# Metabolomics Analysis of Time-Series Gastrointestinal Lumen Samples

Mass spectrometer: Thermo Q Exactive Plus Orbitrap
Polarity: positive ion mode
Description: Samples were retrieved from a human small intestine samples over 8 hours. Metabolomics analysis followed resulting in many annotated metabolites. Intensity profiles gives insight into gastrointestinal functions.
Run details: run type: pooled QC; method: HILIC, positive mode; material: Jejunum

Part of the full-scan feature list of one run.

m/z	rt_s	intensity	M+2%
119.0688	772	2.8e5	-
60.0447	772	8.9e5	-
90.0916	772	1.6e6	-
77.0387	773	2.1e6	-
214.0855	773	2.2e6	-
118.0865	773	1.7e6	-
111.0920	774	1.5e6	-
88.1123	774	5.9e5	-
95.0494	775	7.2e5	-
102.1281	775	2.1e6	-
214.0711	775	3.9e5	-
114.0916	775	6.9e5	-
113.1076	776	2.6e6	-
214.1018	776	1.2e6	-
122.0967	776	1.1e6	-
214.0352	777	6.5e5	-
77.0387	778	2.2e6	-
95.0494	778	7.3e5	-
142.0042	779	2.6e5	-
83.0606	779	6.1e5	-
214.1128	779	2.7e5	-
114.0917	780	6.7e5	-
116.1073	780	5.7e5	-
196.1662	780	3.1e5	-
231.1119	780	2.7e5	-
90.0916	780	1.5e6	-
122.0968	780	1.2e6	-
60.0447	780	7.8e5	-
214.0323	780	7.3e5	-
198.1773	780	2.4e5	-
102.1281	781	2.3e6	-
113.1076	782	2.4e6	-
88.1123	782	5.4e5	-
95.0494	782	6.4e5	-
83.0606	782	5.4e5	-
77.0387	783	2.0e6	-
118.0866	783	1.7e6	-
115.1233	783	4.9e5	-
105.0450	783	2.7e5	-
214.0354	783	5.6e5	-
135.1019	784	8.7e5	-
113.1076	785	2.5e6	-
122.0968	785	1.1e6	-
90.0916	785	1.0e6	-
214.0745	785	6.1e5	-
210.1976	785	2.6e5	-
95.0494	785	6.7e5	-
101.0793	785	5.6e5	-
77.0387	786	2.2e6	-
214.0712	786	3.2e5	-
135.1019	787	7.9e5	-
122.0968	788	1.1e6	-
90.0916	788	9.3e5	-
95.0494	788	5.2e5	-
60.0448	788	8.8e5	-
196.1662	789	3.5e5	-
198.1818	789	3.1e5	-
231.1118	789	2.5e5	-
122.0968	789	1.2e6	-
135.1019	789	7.9e5	-
214.0355	789	6.3e5	-
77.0387	790	2.0e6	-
95.0494	790	6.9e5	-
214.0303	790	5.9e5	-
118.0866	790	1.5e6	-
111.0920	790	1.4e6	-
113.1076	790	2.4e6	-
75.1000	791	9.1e5	-
60.0448	792	8.5e5	-
214.0301	792	5.0e5	-
83.0606	793	6.4e5	-
214.1512	793	3.6e5	-
214.1484	793	6.8e5	-
214.1009	794	1.0e6	-
214.1448	794	6.2e5	-
114.0916	794	6.1e5	-
83.0606	795	5.9e5	-
88.1123	795	5.8e5	-
118.0865	796	1.3e6	-
111.0920	796	1.3e6	-
60.0447	796	8.0e5	-
83.0606	796	6.3e5	-
122.0967	797	1.3e6	-
75.1000	797	9.1e5	-
167.1548	797	5.3e5	-
75.0999	797	9.1e5	-
101.0793	797	5.8e5	-
60.0447	798	7.9e5	-
113.1076	800	2.0e6	-
122.0968	800	1.3e6	-
116.1073	800	4.0e5	-
198.1814	800	2.4e5	-
77.0386	800	1.9e6	-
139.1234	800	1.2e6	-
95.0494	800	6.1e5	-
72.0810	801	2.1e6	-
214.1450	801	5.5e5	-
60.0447	802	8.3e5	-
79.0214	802	3.2e5	-
72.0810	802	1.8e6	-
214.1017	802	1.0e6	-
135.1019	802	7.0e5	-
113.1077	802	2.1e6	-
214.0807	802	1.3e6	-
198.1773	802	2.4e5	-
115.1233	803	4.8e5	-
88.0760	804	2.7e6	-
72.0810	804	2.0e6	-
118.0865	804	1.1e6	-
83.0606	805	6.4e5	-
214.0309	805	5.8e5	-
118.0865	806	1.1e6	-
75.1000	806	7.7e5	-
74.0986	806	2.6e5	-
77.0386	806	2.3e6	-
122.0968	807	1.3e6	-
83.0606	807	7.2e5	-
88.1123	807	5.1e5	-
95.0494	808	5.6e5	-
116.1073	808	3.8e5	-
77.0386	808	2.1e6	-
111.0920	808	1.3e6	-
214.1479	809	6.3e5	-
60.0448	809	8.7e5	-
214.1504	810	4.8e5	-
95.0494	811	5.1e5	-
75.1000	811	6.9e5	-
88.1123	811	5.0e5	-
122.0968	812	1.4e6	-
214.0353	812	5.8e5	-
101.0793	812	5.6e5	-
77.0387	812	2.1e6	-
113.1076	813	1.6e6	-
135.1019	813	7.7e5	-
60.0448	814	8.5e5	-
95.0494	814	6.0e5	-
60.0447	815	9.9e5	-
83.0606	815	6.9e5	-
88.1123	815	4.7e5	-
84.0810	815	2.8e5	-
122.0968	816	1.4e6	-
72.0810	816	1.3e6	-
77.0387	816	2.2e6	-
214.0807	816	1.3e6	-
118.0866	816	1.0e6	-
214.1499	816	5.0e5	-
111.0920	817	1.2e6	-
60.0448	817	8.9e5	-
135.1020	818	6.7e5	-
80.9481	818	4.6e5	-
198.1816	818	2.7e5	-
77.0386	818	2.0e6	-
122.0968	818	1.3e6	-
214.0711	818	3.6e5	-
83.0606	819	6.9e5	-
101.0793	819	5.4e5	-
114.0917	819	5.5e5	-
122.0967	820	1.6e6	-
111.0920	820	1.1e6	-
198.1773	821	2.4e5	-
113.1076	821	1.4e6	-
118.0865	821	9.0e5	-
214.0307	821	6.4e5	-
139.1234	821	7.2e5	-
101.0793	821	5.4e5	-
135.1019	822	9.5e5	-
114.0917	822	5.2e5	-
83.0606	823	7.3e5	-
92.0371	823	2.4e5	-
122.0967	823	1.5e6	-
102.1280	823	1.2e6	-
95.0494	823	5.8e5	-
214.0807	823	1.3e6	-
80.9481	823	4.3e5	-
113.1076	824	1.3e6	-
72.0810	824	1.1e6	-
77.0387	824	2.2e6	-
118.0865	824	9.8e5	-
135.1019	824	8.2e5	-
114.0917	824	5.0e5	-
60.0448	825	9.6e5	-
122.0967	825	1.5e6	-
72.0810	825	1.0e6	-
84.0810	825	4.5e5	-
142.0041	825	2.4e5	-
111.0920	826	9.4e5	-
61.0400	826	3.3e5	-
83.0606	826	7.2e5	-
95.0494	826	5.1e5	-
102.1280	827	1.1e6	-
60.0447	827	9.3e5	-
101.0793	827	5.6e5	-
111.0920	828	1.0e6	-
214.1499	828	5.0e5	-
214.1024	828	1.2e6	-
102.1280	828	1.1e6	-
72.0810	828	9.5e5	-
118.0865	828	7.8e5	-
214.0312	828	7.0e5	-
88.1123	828	4.2e5	-
